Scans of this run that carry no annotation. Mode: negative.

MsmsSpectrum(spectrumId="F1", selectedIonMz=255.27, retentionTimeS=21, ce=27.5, mz_array=[236.85,255.24,238.09,246.83,233.98,211.11,245.83,233.15,193.24], intensity_array=[1000,158,104,104,65,57,53,44,40])

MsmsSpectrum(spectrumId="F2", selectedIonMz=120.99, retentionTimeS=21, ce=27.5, mz_array=[120.91,77.01,93.16], intensity_array=[1000,58,11])

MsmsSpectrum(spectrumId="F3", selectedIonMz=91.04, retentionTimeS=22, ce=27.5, mz_array=[90.94,71.01,89.00,59.01], intensity_array=[1000,63,36,26])

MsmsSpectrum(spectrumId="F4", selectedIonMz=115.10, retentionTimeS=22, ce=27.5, mz_array=[114.99,70.75], intensity_array=[1000,20])

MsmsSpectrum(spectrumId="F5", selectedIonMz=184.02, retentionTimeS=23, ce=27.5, mz_array=[139.01,165.01,88.89,141.08,56.97,96.99,109.12,139.98,165.82,167.70,125.00,101.02,147.07,68.95,121.19,121.91,155.00], intensity_array=[1000,941,717,305,246,142,137,137,131,125,120,95,93,90,54,50,46])

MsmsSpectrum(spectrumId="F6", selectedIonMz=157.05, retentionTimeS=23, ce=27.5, mz_array=[157.16,139.04,113.07,112.25,126.99,128.97,84.96,125.01,138.03,111.02], intensity_array=[1000,63,52,40,13,11,7,6,5,5])

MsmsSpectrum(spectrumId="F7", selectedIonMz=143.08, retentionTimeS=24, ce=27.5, mz_array=[143.03,125.02,98.90,112.97,101.99,96.91,102.95], intensity_array=[1000,55,40,26,13,9,9])

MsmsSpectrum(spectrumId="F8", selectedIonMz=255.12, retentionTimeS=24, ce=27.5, mz_array=[236.81,254.97,235.82,238.00,210.87,193.20,110.86], intensity_array=[1000,381,131,87,79,44,41])

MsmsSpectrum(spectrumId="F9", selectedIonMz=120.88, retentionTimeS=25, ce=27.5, mz_array=[120.93,77.02,93.06], intensity_array=[1000,28,7])

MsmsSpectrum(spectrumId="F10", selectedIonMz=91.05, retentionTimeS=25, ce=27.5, mz_array=[90.97,71.00,58.98,88.81], intensity_array=[1000,60,52,20])

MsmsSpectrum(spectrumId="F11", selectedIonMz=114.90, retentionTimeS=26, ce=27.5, mz_array=[114.99,71.00,96.99,59.00,87.10], intensity_array=[1000,19,13,8,5])

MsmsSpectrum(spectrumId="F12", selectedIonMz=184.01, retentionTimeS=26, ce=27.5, mz_array=[138.98,165.06,125.02,100.96,89.03,109.08,165.85,155.09,139.88,152.88,141.00,84.92,91.96,136.96], intensity_array=[1000,625,280,244,238,213,97,97,83,51,51,48,47,46])

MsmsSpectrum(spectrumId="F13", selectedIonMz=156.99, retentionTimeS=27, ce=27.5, mz_array=[157.04,113.02,138.99,86.96,112.06,94.91,110.99,116.98,138.07,101.08], intensity_array=[1000,95,59,17,12,10,10,8,8,8])

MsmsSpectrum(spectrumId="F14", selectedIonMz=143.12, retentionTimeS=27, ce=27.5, mz_array=[143.00,124.89,98.87,102.84,112.98], intensity_array=[1000,75,29,18,14])

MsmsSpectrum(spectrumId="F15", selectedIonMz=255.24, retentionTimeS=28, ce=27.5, mz_array=[236.99,237.90,245.61,255.22,212.36,235.75,247.01,192.97,136.41,112.70,191.94], intensity_array=[1000,293,194,171,81,79,62,56,45,41,40])

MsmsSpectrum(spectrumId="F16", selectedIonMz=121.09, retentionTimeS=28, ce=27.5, mz_array=[121.02,76.97,100.86,93.10], intensity_array=[1000,45,8,7])

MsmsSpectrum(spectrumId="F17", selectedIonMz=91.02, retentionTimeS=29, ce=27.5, mz_array=[90.86,70.96,58.99,89.04,75.00,73.01], intensity_array=[1000,63,60,18,4,3])

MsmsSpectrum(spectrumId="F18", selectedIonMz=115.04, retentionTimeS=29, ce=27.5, mz_array=[114.95,70.82,97.08,59.04], intensity_array=[1000,12,10,9])

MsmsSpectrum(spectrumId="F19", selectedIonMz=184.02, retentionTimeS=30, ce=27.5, mz_array=[139.07,164.96,154.97,88.98,108.99,141.18,166.06,101.12,137.06,97.01,57.08,152.86,147.06,167.09,121.04,113.18,124.98], intensity_array=[1000,651,236,211,159,151,137,115,93,89,73,65,56,49,47,43,43])

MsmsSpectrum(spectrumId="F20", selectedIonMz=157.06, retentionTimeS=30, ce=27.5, mz_array=[157.00,113.01,139.02,114.14,95.15,126.07,111.13,98.97,85.11,101.06,140.04,129.08], intensity_array=[1000,109,58,20,19,12,12,9,9,7,7,7])

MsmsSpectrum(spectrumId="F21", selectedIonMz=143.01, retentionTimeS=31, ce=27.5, mz_array=[142.98,124.91,98.84,97.06,111.13,114.04,115.01,71.03,58.96], intensity_array=[1000,60,47,19,14,12,11,6,6])

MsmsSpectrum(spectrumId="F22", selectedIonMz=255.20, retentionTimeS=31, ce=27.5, mz_array=[236.95,255.10,210.90,138.73,192.88,226.17,211.83,219.16,247.36,233.66,198.98,109.02,245.65,227.24], intensity_array=[1000,530,223,101,84,83,79,75,73,71,57,45,42,41])

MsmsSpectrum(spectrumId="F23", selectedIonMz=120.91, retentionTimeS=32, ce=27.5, mz_array=[120.96,76.97], intensity_array=[1000,25])

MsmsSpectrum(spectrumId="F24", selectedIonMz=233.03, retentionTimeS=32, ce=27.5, mz_array=[144.97,170.98,215.02], intensity_array=[1000,187,52])

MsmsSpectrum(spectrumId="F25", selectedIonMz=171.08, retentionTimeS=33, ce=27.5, mz_array=[126.97], intensity_array=[1000])

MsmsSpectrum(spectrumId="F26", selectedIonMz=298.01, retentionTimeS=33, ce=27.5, mz_array=[279.91,157.01,236.07], intensity_array=[1000,283,187])

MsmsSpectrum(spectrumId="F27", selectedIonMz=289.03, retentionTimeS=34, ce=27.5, mz_array=[270.98], intensity_array=[1000])

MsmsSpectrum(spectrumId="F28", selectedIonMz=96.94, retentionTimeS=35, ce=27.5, mz_array=[96.98,78.94], intensity_array=[1000,11])

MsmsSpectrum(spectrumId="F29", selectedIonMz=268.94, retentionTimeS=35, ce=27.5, mz_array=[170.98], intensity_array=[1000])

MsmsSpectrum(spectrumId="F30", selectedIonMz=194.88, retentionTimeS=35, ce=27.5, mz_array=[176.95,96.93], intensity_array=[1000,42])

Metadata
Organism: Rattus norvegicus
MS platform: Thermo Q Exactive Orbitrap
Material: brain tissue
Method: negative mode, reversed phase C18-PFP
Run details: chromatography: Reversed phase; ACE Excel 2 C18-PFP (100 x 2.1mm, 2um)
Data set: Cocaine administration and withdrawal
